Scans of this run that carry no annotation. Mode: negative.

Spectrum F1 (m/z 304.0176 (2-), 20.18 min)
"m/e","I(rel) (%)"
"140.0118","100"
"78.9587","41"
"59.0133","4"
"260.8923","4"
"184.9598","2"
"222.0152","2"
"141.0168","2"

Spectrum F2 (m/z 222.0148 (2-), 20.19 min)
"m/e","I(rel) (%)"
"78.9587","100"
"140.0119","74"
"59.0133","2"

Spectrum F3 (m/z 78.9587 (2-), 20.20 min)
"m/e","I(rel) (%)"
"78.9587","100"

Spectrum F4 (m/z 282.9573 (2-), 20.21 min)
"m/e","I(rel) (%)"
"78.9587","100"
"200.9547","70"
"59.0133","44"
"141.0168","4"
"118.9694","2"

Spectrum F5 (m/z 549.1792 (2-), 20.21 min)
"m/e","I(rel) (%)"
"113.0244","100"
"290.0881","80"
"87.0086","77"
"85.0293","62"
"71.0134","47"
"59.0133","30"
"100.0404","21"
"99.0087","20"
"101.0243","19"
"95.0137","19"
"142.0510","15"
"470.1507","13"
"126.0560","13"
"89.0241","12"
"306.1197","9"
"221.0665","8"
"154.0510","8"
"170.0459","8"

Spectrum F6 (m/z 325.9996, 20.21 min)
"m/e","I(rel) (%)"
"78.9587","100"
"184.9597","67"
"243.9967","33"
"59.0133","27"
"161.9938","7"
"160.9623","6"
"141.0169","3"
"180.0043","2"
"200.9546","1"

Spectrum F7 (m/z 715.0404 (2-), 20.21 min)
"m/e","I(rel) (%)"
"141.0170","100"
"59.0132","13"
"223.0200","6"
"386.9424","2"
"304.9399","1"

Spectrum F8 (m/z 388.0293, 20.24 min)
"m/e","I(rel) (%)"
"141.0170","100"
"59.0133","83"
"142.0203","65"
"60.0166","21"

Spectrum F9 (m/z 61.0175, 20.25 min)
"m/e","I(rel) (%)"
"61.0175","100"

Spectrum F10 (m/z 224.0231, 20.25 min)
"m/e","I(rel) (%)"
"59.0133","100"
"60.0166","46"
"142.0204","25"
"141.0170","11"
"78.9588","4"
"126.0560","4"
"80.9630","2"

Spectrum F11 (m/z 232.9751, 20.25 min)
"m/e","I(rel) (%)"
"59.0133","100"
"188.9856","7"
"144.9957","2"

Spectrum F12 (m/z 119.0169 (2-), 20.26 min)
"m/e","I(rel) (%)"
"119.0170","100"
"76.9697","35"
"94.9805","13"
"101.0064","4"
"60.9745","3"
"117.0012","2"
"137.0275","2"
"59.0132","2"
"73.0290","1"

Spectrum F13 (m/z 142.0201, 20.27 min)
"m/e","I(rel) (%)"
"60.0166","100"
"59.0133","98"
"80.9630","1"
"142.0202","1"

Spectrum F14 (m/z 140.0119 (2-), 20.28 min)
"m/e","I(rel) (%)"
"78.9587","100"
"59.0133","15"
"140.0118","8"

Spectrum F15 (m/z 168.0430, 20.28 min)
"m/e","I(rel) (%)"
"78.9587","100"
"168.0431","5"

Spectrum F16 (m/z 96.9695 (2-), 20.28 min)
"m/e","I(rel) (%)"
"78.9587","100"
"96.9695","22"

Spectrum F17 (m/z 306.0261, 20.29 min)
"m/e","I(rel) (%)"
"59.0133","100"
"141.0170","40"
"142.0203","39"
"60.0166","32"
"128.0356","2"
"143.0463","2"

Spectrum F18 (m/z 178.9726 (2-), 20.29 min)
"m/e","I(rel) (%)"
"96.9695","100"
"78.9587","20"

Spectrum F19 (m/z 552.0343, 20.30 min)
"m/e","I(rel) (%)"
"141.0170","100"
"142.0203","39"
"59.0132","26"
"60.0166","3"
"223.0203","1"

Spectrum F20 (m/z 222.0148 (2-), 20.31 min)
"m/e","I(rel) (%)"
"78.9587","100"
"140.0119","81"
"59.0133","2"

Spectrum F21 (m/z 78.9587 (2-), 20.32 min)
"m/e","I(rel) (%)"
"78.9587","100"

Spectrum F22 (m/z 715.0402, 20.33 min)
"m/e","I(rel) (%)"
"141.0170","100"
"59.0132","15"
"223.0200","6"
"386.9432","2"

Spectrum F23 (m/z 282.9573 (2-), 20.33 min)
"m/e","I(rel) (%)"
"78.9587","100"
"200.9547","78"
"59.0133","41"
"141.0168","3"
"118.9694","2"
"201.0256","2"

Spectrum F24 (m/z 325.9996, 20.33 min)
"m/e","I(rel) (%)"
"78.9587","100"
"184.9597","61"
"243.9967","30"
"59.0133","27"
"161.9938","7"
"160.9623","6"
"141.0168","3"
"180.0047","2"

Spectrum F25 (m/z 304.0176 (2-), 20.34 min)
"m/e","I(rel) (%)"
"140.0119","100"
"78.9587","40"
"260.8922","5"
"59.0132","4"
"222.0148","3"
"184.9599","2"
"141.0167","2"

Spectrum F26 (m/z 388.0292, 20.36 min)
"m/e","I(rel) (%)"
"141.0170","100"
"59.0132","82"
"142.0203","66"
"60.0166","19"

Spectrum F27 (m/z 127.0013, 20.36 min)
"m/e","I(rel) (%)"
"59.0133","100"
"83.0498","3"
"99.0062","1"

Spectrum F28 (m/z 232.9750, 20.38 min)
"m/e","I(rel) (%)"
"59.0133","100"
"188.9856","8"
"144.9960","1"
"203.1236","1"

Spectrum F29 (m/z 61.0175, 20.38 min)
"m/e","I(rel) (%)"
"61.0175","100"

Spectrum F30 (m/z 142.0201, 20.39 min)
"m/e","I(rel) (%)"
"60.0166","100"
"59.0133","99"
"142.0202","2"
"80.9629","1"

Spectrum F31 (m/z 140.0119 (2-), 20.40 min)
"m/e","I(rel) (%)"
"78.9587","100"
"59.0133","15"
"140.0118","8"

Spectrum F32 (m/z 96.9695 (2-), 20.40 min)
"m/e","I(rel) (%)"
"78.9587","100"
"96.9695","22"

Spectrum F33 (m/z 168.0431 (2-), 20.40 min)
"m/e","I(rel) (%)"
"78.9587","100"
"168.0431","5"

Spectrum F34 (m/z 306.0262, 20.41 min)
"m/e","I(rel) (%)"
"59.0133","100"
"141.0170","41"
"142.0203","38"
"60.0166","35"
"143.0460","3"

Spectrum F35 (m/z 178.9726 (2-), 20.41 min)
"m/e","I(rel) (%)"
"96.9695","100"
"78.9587","20"

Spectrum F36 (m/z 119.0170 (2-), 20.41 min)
"m/e","I(rel) (%)"
"119.0170","100"
"76.9697","35"
"94.9805","12"
"101.0063","3"
"60.9746","3"
"137.0276","3"
"117.0012","2"
"59.0133","2"
"73.0290","1"
"59.9668","1"

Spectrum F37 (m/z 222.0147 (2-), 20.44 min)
"m/e","I(rel) (%)"
"78.9587","100"
"140.0119","77"
"59.0133","3"

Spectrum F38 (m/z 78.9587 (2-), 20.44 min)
"m/e","I(rel) (%)"
"78.9587","100"

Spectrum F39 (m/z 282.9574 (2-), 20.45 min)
"m/e","I(rel) (%)"
"78.9587","100"
"200.9547","78"
"59.0133","46"
"141.0171","4"
"118.9696","2"

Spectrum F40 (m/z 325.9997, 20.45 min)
"m/e","I(rel) (%)"
"78.9587","100"
"184.9598","71"
"243.9968","33"
"59.0133","28"
"161.9939","8"
"160.9621","5"
"141.0171","2"
"180.0043","2"
"202.1202","1"

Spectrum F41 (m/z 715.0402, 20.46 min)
"m/e","I(rel) (%)"
"141.0170","100"
"59.0132","15"
"223.0201","6"
"386.9430","3"
"304.9389","2"

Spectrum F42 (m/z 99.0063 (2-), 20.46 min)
"m/e","I(rel) (%)"
"59.0133","100"
"80.9630","9"
"57.0339","4"
"78.9587","2"
"99.0088","1"

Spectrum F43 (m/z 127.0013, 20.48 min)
"m/e","I(rel) (%)"
"59.0133","100"
"83.0499","3"
"99.0064","2"

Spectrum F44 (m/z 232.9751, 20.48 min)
"m/e","I(rel) (%)"
"59.0133","100"
"188.9856","6"
"144.9961","1"

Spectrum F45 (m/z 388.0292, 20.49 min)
"m/e","I(rel) (%)"
"141.0170","100"
"59.0133","82"
"142.0203","67"
"60.0166","20"

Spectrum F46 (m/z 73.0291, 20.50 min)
"m/e","I(rel) (%)"
"73.0291","100"
"63.7861","1"
"57.9859","1"

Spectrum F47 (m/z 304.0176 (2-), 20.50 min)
"m/e","I(rel) (%)"
"140.0119","100"
"78.9587","40"
"59.0132","4"
"260.8922","4"
"184.9598","2"
"222.0151","2"
"128.0354","1"

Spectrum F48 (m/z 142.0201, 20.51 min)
"m/e","I(rel) (%)"
"59.0133","100"
"60.0166","99"
"142.0202","1"
"80.9629","1"

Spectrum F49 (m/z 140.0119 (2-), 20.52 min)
"m/e","I(rel) (%)"
"78.9587","100"
"59.0133","12"
"140.0118","9"

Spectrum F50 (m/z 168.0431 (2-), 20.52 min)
"m/e","I(rel) (%)"
"78.9587","100"
"168.0431","5"

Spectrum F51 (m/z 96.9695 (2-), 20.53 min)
"m/e","I(rel) (%)"
"78.9587","100"
"96.9695","23"

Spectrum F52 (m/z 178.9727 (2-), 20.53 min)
"m/e","I(rel) (%)"
"96.9696","100"
"78.9587","21"

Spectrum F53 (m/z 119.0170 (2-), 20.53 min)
"m/e","I(rel) (%)"
"119.0170","100"
"76.9697","37"
"94.9805","12"
"101.0064","5"
"137.0275","3"
"60.9745","2"
"117.0015","2"
"73.0290","1"
"59.9667","1"
"59.0132","1"
"128.1535","1"

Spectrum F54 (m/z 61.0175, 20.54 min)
"m/e","I(rel) (%)"
"61.0175","100"

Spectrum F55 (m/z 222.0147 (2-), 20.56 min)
"m/e","I(rel) (%)"
"78.9587","100"
"140.0119","78"
"179.9827","2"
"59.0132","1"
"154.0622","1"

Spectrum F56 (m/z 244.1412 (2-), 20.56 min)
"m/e","I(rel) (%)"
"202.1198","100"
"158.1299","53"
"244.1414","29"
"78.9587","11"
"87.0562","11"
"173.1044","9"
"131.0826","8"
"227.1150","7"
"59.0132","5"
"183.1251","4"
"58.0405","4"
"184.1091","3"
"141.1035","2"
"184.9598","2"
"185.0933","2"
"55.4116","1"
"88.0403","1"
"209.1039","1"

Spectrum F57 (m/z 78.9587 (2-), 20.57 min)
"m/e","I(rel) (%)"
"78.9587","100"

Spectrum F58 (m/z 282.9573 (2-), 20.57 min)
"m/e","I(rel) (%)"
"78.9587","100"
"200.9547","82"
"59.0132","43"
"141.0171","4"
"85.0292","2"
"201.0254","1"
"190.6492","1"

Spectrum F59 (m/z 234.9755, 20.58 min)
"m/e","I(rel) (%)"
"59.0133","100"
"131.9726","12"
"175.9627","7"

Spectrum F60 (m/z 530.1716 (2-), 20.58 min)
"m/e","I(rel) (%)"
"113.0244","100"
"71.0134","25"
"85.0292","18"
"89.0242","11"
"59.0133","11"
"86.0245","10"
"95.0137","10"
"131.0349","9"
"161.0456","5"
"530.1719","5"
"149.0455","3"
"143.0349","1"

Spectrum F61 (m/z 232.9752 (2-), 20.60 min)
"m/e","I(rel) (%)"
"59.0133","100"
"188.9855","8"
"214.9145","2"
"203.1237","2"
"144.9960","1"

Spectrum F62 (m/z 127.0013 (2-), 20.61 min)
"m/e","I(rel) (%)"
"59.0133","100"
"83.0499","6"
"99.8040","3"
"88.3923","3"
"91.6316","3"
"69.6710","3"
"116.7556","3"
"81.6296","2"
"98.4208","2"
"92.0710","2"
"139.9431","2"
"111.3694","2"
"85.0295","2"
"83.4159","2"
"53.0289","2"
"137.1368","2"
"96.7072","2"
"85.5339","2"

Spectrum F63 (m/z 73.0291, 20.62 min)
"m/e","I(rel) (%)"
"73.0291","100"
"70.0355","1"

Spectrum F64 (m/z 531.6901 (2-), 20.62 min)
"m/e","I(rel) (%)"
"74.0243","100"
"221.0667","65"
"171.0412","60"
"179.0563","37"
"89.0242","25"
"119.0349","24"
"101.0244","24"
"113.0244","23"
"154.0145","23"
"127.0513","22"
"196.0727","17"
"161.0455","12"
"271.1044","12"
"131.0352","9"
"383.1203","7"
"179.0466","6"
"85.0293","6"
"96.0091","5"

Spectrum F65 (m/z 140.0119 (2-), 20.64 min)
"m/e","I(rel) (%)"
"78.9587","100"
"140.0118","9"
"59.0133","3"

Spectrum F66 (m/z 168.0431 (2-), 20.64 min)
"m/e","I(rel) (%)"
"78.9587","100"
"168.0431","5"

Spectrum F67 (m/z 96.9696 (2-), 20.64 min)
"m/e","I(rel) (%)"
"78.9587","100"
"96.9696","22"

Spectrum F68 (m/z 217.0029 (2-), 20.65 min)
"m/e","I(rel) (%)"
"59.0133","100"
"174.9925","43"
"217.0030","10"
"96.9695","3"
"132.9818","1"

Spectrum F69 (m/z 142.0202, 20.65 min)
"m/e","I(rel) (%)"
"59.0133","100"
"60.0166","91"
"80.9630","5"
"78.9587","2"

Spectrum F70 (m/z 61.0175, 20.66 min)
"m/e","I(rel) (%)"
"61.0175","100"
"60.9926","1"

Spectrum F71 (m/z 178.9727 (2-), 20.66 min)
"m/e","I(rel) (%)"
"96.9696","100"
"78.9587","21"
"59.0132","1"

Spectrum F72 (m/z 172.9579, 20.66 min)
"m/e","I(rel) (%)"
"154.9474","100"
"172.9579","11"
"76.9695","2"
"111.0815","1"

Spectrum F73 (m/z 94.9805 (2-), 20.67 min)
"m/e","I(rel) (%)"
"76.9697","100"
"94.9805","57"

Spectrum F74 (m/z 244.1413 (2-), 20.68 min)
"m/e","I(rel) (%)"
"202.1198","100"
"158.1299","52"
"244.1414","29"
"87.0562","11"
"173.1044","9"
"131.0826","8"
"227.1150","8"
"78.9587","4"
"58.0405","4"
"183.1251","4"
"184.1093","3"
"59.0132","2"
"141.1034","1"
"55.4116","1"
"185.0932","1"
"156.0780","1"

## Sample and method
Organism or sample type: Mus musculus
Acquired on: Thermo Exactive Plus Orbitrap
This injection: time: 9 h; method: HILIC, negative mode; treatment: cystine starvation plus LPS; material: bone marrow-derived macrophages; genotype: wild type; chromatography: HILIC; XBridge BEH Amide (150 x 2.1mm, 2.5um)
Project: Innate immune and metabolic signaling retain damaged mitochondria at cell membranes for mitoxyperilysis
